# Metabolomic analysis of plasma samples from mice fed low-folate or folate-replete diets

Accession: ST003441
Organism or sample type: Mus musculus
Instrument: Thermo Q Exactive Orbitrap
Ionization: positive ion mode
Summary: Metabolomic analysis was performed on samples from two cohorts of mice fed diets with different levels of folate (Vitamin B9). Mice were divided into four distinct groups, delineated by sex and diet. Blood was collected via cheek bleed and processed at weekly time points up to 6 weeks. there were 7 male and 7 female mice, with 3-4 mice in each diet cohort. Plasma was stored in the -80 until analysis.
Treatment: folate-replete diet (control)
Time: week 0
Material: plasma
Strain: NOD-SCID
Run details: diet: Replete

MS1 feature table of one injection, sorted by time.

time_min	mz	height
9.73	379.121	1.8e5
9.73	252.049	1.6e5
9.73	144.066	1.1e5
9.75	445.165	2.6e5
9.75	780.550	2.6e5
9.75	646.775	1.9e5
9.75	157.084	1.6e5
9.77	606.942	8.5e5
9.77	750.203	5.0e5
9.77	150.014	4.9e5
9.77	909.909	3.0e5
9.77	121.966	2.6e5
9.77	101.035	2.0e5
9.77	836.611	1.7e5
9.77	251.054	1.4e5
9.77	229.129	1.2e5
9.77	714.565	1.1e5
9.79	175.071	9.4e5
9.79	329.149	6.2e5
9.79	88.039	5.4e5
9.79	288.075	3.5e5
9.79	710.922	2.5e5
9.79	715.712	2.4e5
9.79	384.115	2.2e5
9.79	423.183	1.9e5
9.79	135.096	1.8e5
9.79	79.043	1.8e5
9.79	150.076	1.7e5
9.79	310.056	1.5e5
9.79	156.138	1.3e5
9.83	235.913	4.9e5
9.83	216.063	4.4e5
9.83	238.045	3.0e5
9.83	607.945	1.5e5
9.85	164.092	3.7e5
9.85	910.407	3.5e5
9.85	111.055	2.1e5
9.85	208.191	1.3e5
9.87	159.069	5.4e5
9.87	781.761	3.1e5
9.87	813.618	2.2e5
9.87	215.114	2.2e5
9.87	150.027	2.0e5
9.87	746.620	1.9e5
9.87	135.060	1.4e5
9.89	259.140	8.6e5
9.89	873.135	5.7e5
9.89	212.106	4.2e5
9.89	149.057	2.8e5
9.89	107.065	2.8e5
9.89	803.173	2.5e5
9.89	153.071	2.3e5
9.89	676.219	2.2e5
9.89	212.177	2.1e5
9.89	710.737	2.0e5
9.89	787.863	1.9e5
9.89	131.047	1.7e5
9.91	387.190	8.0e5
9.91	176.111	4.8e5
9.91	705.310	4.1e5
9.91	152.047	3.5e5
9.91	89.055	3.3e5
9.91	199.082	3.0e5
9.91	192.024	2.8e5
9.91	142.050	2.6e5
9.91	743.791	2.5e5
9.91	198.038	2.1e5
9.91	212.014	1.9e5
9.93	70.065	9.3e5
9.93	114.055	8.7e5
9.93	200.103	6.9e5
9.93	160.074	6.1e5
9.93	409.172	4.4e5
9.93	181.058	3.6e5
9.93	873.564	2.9e5
9.93	793.347	2.9e5
9.93	176.041	2.3e5
9.93	236.041	2.0e5
9.93	743.499	1.9e5
9.93	369.351	1.8e5
9.93	237.911	1.3e5
9.95	177.101	8.3e5
9.95	141.066	7.9e5
9.95	373.180	7.7e5
9.95	133.097	7.3e5
9.95	249.108	6.4e5
9.95	130.098	6.4e5
9.95	351.198	3.8e5
9.95	279.159	3.5e5
9.95	853.495	3.1e5
9.95	153.064	2.4e5
9.95	791.271	2.2e5
9.95	290.269	2.0e5
9.95	207.124	1.9e5
9.97	158.093	3.7e5
9.97	750.390	3.3e5
9.97	172.116	2.2e5
9.97	708.421	2.2e5
9.97	254.080	2.1e5
9.97	262.051	2.0e5
9.97	257.150	1.8e5
9.97	206.055	1.8e5
9.97	239.099	1.6e5
9.97	74.068	1.4e5
9.99	159.071	5.6e5
9.99	173.154	2.7e5
9.99	758.718	2.5e5
9.99	744.391	2.4e5
10.01	228.196	3.9e5
10.01	746.680	3.7e5
10.01	433.331	3.5e5
10.01	783.572	2.9e5
10.01	205.082	2.1e5
10.01	332.193	2.0e5
10.01	241.155	1.8e5
10.03	285.119	4.8e5
10.03	676.037	3.6e5
10.03	910.398	3.3e5
10.03	357.123	2.3e5
10.03	109.101	2.0e5
10.03	97.991	1.5e5
10.03	90.055	1.3e5
10.05	744.919	3.3e5
10.07	676.129	3.6e5
10.07	74.096	3.5e5
10.07	219.098	1.6e5
10.09	183.019	3.7e5
10.09	123.040	3.6e5
10.09	271.104	3.1e5
10.09	178.009	1.4e5
10.11	134.045	3.8e5
10.11	98.060	1.6e5
10.11	239.150	1.5e5
10.13	195.003	3.1e5
10.13	781.811	3.0e5
10.13	92.046	2.8e5
10.13	168.138	2.2e5
10.13	213.135	2.1e5
10.13	88.039	1.7e5
10.15	233.915	5.8e5
10.15	365.105	4.2e5
10.15	710.874	2.9e5
10.15	853.307	2.0e5
10.15	750.347	1.3e5
10.15	170.045	1.1e5
10.15	231.124	1.1e5
10.15	87.399	1.0e5
10.17	212.106	3.6e5
10.17	173.021	3.0e5
10.17	873.278	2.8e5
10.17	98.984	2.3e5
10.17	873.425	2.2e5
10.17	216.985	1.9e5
10.17	910.196	1.9e5
10.17	208.191	1.3e5
10.17	164.085	1.2e5
10.17	814.686	1.2e5
10.19	744.726	2.9e5
10.19	263.160	2.3e5
10.19	836.608	1.3e5
10.19	311.095	1.1e5
10.19	272.135	1.1e5
10.19	250.999	9.9e4
10.19	641.211	9.7e4
10.21	704.577	1.5e5
10.21	156.138	1.4e5
10.23	270.101	2.9e5
10.23	166.071	1.3e5
10.25	853.433	3.6e5
10.25	178.071	2.1e5
10.25	853.623	1.9e5
10.29	320.083	2.6e5
10.29	259.093	1.4e5
10.29	123.055	1.3e5
10.31	679.924	2.3e5
10.31	115.095	1.5e5
10.33	314.075	3.5e5
10.33	853.368	3.2e5
10.33	758.886	2.0e5
10.33	251.054	2.0e5
10.33	342.065	1.6e5
10.33	439.142	1.6e5
10.33	833.757	1.5e5
10.35	212.043	7.1e5
10.35	227.064	4.6e5
10.35	192.033	3.4e5
10.35	708.371	2.3e5
10.35	252.049	1.9e5
10.35	313.176	1.4e5
10.35	129.066	1.1e5
10.36	90.091	6.6e5
10.36	188.056	4.4e5
10.36	327.127	3.9e5
10.36	853.556	2.9e5
10.36	715.709	2.8e5
10.36	527.159	2.7e5
10.36	758.775	2.4e5
10.36	445.165	2.3e5
10.36	182.085	2.0e5
10.36	245.113	1.9e5
10.36	146.027	1.8e5
10.36	139.050	1.6e5
10.36	216.014	1.4e5
10.38	683.272	2.7e5
10.38	144.048	2.7e5
10.38	180.087	2.3e5
10.38	193.095	1.8e5
10.40	803.291	3.4e5
10.40	759.305	2.2e5
10.40	744.584	1.9e5
10.42	176.067	6.8e5
10.42	853.495	3.8e5
10.42	332.156	2.0e5
10.42	758.942	1.8e5
10.42	157.097	1.7e5
10.42	154.044	1.1e5
10.44	122.071	3.9e5
10.44	758.657	2.4e5
10.44	759.414	1.5e5
10.44	164.067	1.4e5
10.44	382.877	1.2e5
10.46	128.954	4.9e5
10.46	191.066	2.5e5
10.46	910.329	2.0e5
10.46	241.118	1.6e5
10.48	309.165	6.1e5
10.48	235.081	4.8e5
10.48	803.171	2.6e5
10.48	758.886	2.0e5
10.48	391.960	1.9e5
10.48	213.048	1.6e5
10.48	163.133	1.3e5
10.48	212.109	1.3e5
10.48	135.107	1.2e5
10.50	803.348	4.3e5
10.50	262.151	3.3e5
10.50	289.150	3.2e5
10.50	203.053	2.0e5
10.50	323.181	1.7e5
10.52	405.199	2.9e5
10.52	261.121	1.5e5
10.52	90.063	1.1e5
10.56	803.468	3.0e5
10.58	314.123	4.0e5
10.58	744.725	2.2e5
10.60	231.098	1.5e5
10.62	232.140	5.5e5
10.62	262.140	5.1e5
10.62	813.619	2.4e5
10.62	284.121	1.8e5
10.64	263.013	7.6e5
10.64	245.038	7.5e5
10.64	249.045	3.7e5
10.64	243.027	1.8e5
10.66	267.020	3.2e5
10.66	212.106	2.9e5
10.66	271.027	1.6e5
10.68	190.993	5.6e5
10.68	744.629	2.2e5
10.70	295.150	4.8e5
10.70	527.158	4.0e5
10.80	308.091	6.6e5
10.82	755.686	6.3e5
10.86	798.670	5.6e5
10.86	755.523	5.0e5
10.86	775.058	3.7e5
10.90	176.961	6.1e5
10.90	755.580	5.6e5
10.90	203.053	3.3e5
10.90	336.894	2.1e5
10.92	776.596	4.9e5
10.92	380.858	4.2e5
10.92	755.769	4.0e5
10.94	735.881	6.0e5
10.96	775.176	5.1e5
10.96	717.064	4.4e5
10.96	822.236	3.7e5
10.98	755.606	6.7e5
10.98	279.159	2.5e5
11.00	789.615	3.5e5
11.02	776.648	4.1e5
11.07	735.803	8.3e5
11.07	798.757	6.4e5
11.07	735.301	3.7e5
11.07	715.713	3.5e5
11.07	803.294	2.5e5
11.09	735.856	6.3e5
11.09	776.653	4.2e5
11.09	775.357	3.5e5
11.11	715.751	4.3e5
11.11	822.309	3.7e5
11.11	798.301	3.6e5
11.11	797.019	2.3e5
11.13	735.748	8.3e5
11.13	715.131	2.7e5
11.17	776.733	7.6e5
11.17	798.670	5.8e5
11.17	733.804	3.5e5
11.19	775.898	2.8e5
11.21	295.150	6.2e5
11.21	142.948	5.2e5
11.21	735.694	4.3e5
11.21	774.595	3.3e5
11.23	789.615	3.6e5
11.23	835.602	2.7e5
11.23	797.149	2.5e5
11.25	716.853	4.5e5
11.25	753.078	2.8e5
11.27	309.165	7.1e5
11.27	735.645	4.6e5
11.27	754.036	4.0e5
11.29	798.813	5.8e5
11.29	755.219	3.0e5
11.31	735.881	4.0e5
11.31	820.161	2.6e5
11.33	755.714	6.9e5
11.33	291.130	6.4e5
11.33	205.118	6.2e5
11.33	822.159	5.5e5
11.33	808.580	2.8e5
11.33	130.050	2.5e5
11.35	798.672	5.6e5
11.35	755.286	4.4e5
11.35	776.456	4.1e5
11.35	873.639	3.4e5
11.35	233.915	2.5e5
11.37	755.578	3.3e5
11.37	300.891	1.9e5
11.39	755.634	7.5e5
11.39	755.822	5.2e5
11.39	405.161	4.1e5
11.39	716.961	2.8e5
11.41	212.106	2.5e5
11.43	776.677	3.5e5
11.43	83.060	2.8e5
11.43	220.925	2.5e5
11.45	798.753	7.2e5
11.45	735.743	4.8e5
11.45	715.317	3.9e5
11.45	798.895	3.5e5
11.45	235.913	2.3e5
11.45	233.124	2.3e5
11.47	776.592	5.3e5
11.47	762.589	1.8e5
11.49	776.790	4.8e5
11.49	776.650	4.0e5
11.49	752.495	2.7e5
11.51	221.149	6.9e5
11.51	716.936	4.3e5
11.53	755.632	3.8e5
11.55	798.726	5.1e5
11.55	822.252	4.2e5
11.57	430.098	7.8e5
11.57	431.102	4.1e5
11.57	735.797	3.8e5
11.59	735.183	2.1e5
11.59	298.052	1.9e5
11.60	147.113	8.3e5
11.60	798.530	2.5e5
11.62	776.566	3.3e5
11.64	798.785	3.5e5
11.64	822.364	3.5e5
11.64	813.617	2.3e5
11.66	290.145	2.6e5
11.68	799.408	2.7e5
11.68	847.292	2.2e5
11.68	298.137	1.6e5
11.68	203.007	1.6e5
11.76	755.146	1.9e5
11.78	262.139	6.0e5
11.78	822.191	2.3e5
11.80	776.790	1.9e5
11.80	674.231	1.5e5
11.84	405.199	1.9e5
11.86	144.066	1.4e5
11.86	97.991	1.1e5
11.88	164.930	2.4e5
11.90	290.087	3.4e5
11.90	128.954	3.0e5
11.90	798.584	1.8e5
11.92	673.229	4.5e5
11.92	138.055	3.9e5
11.94	835.603	2.1e5
11.94	798.928	1.6e5
11.96	201.984	3.8e5
11.96	168.069	2.0e5
11.98	309.165	7.5e5
12.02	798.783	3.8e5
12.02	157.170	2.4e5
12.02	808.581	2.2e5
12.04	776.596	1.7e5
12.06	635.141	2.7e5
12.06	212.105	1.7e5
12.06	126.103	1.3e5
12.08	619.165	6.6e5
12.08	123.040	2.8e5
12.08	310.087	2.7e5
12.08	236.073	1.5e5
12.10	753.933	1.4e5
12.10	97.991	1.1e5
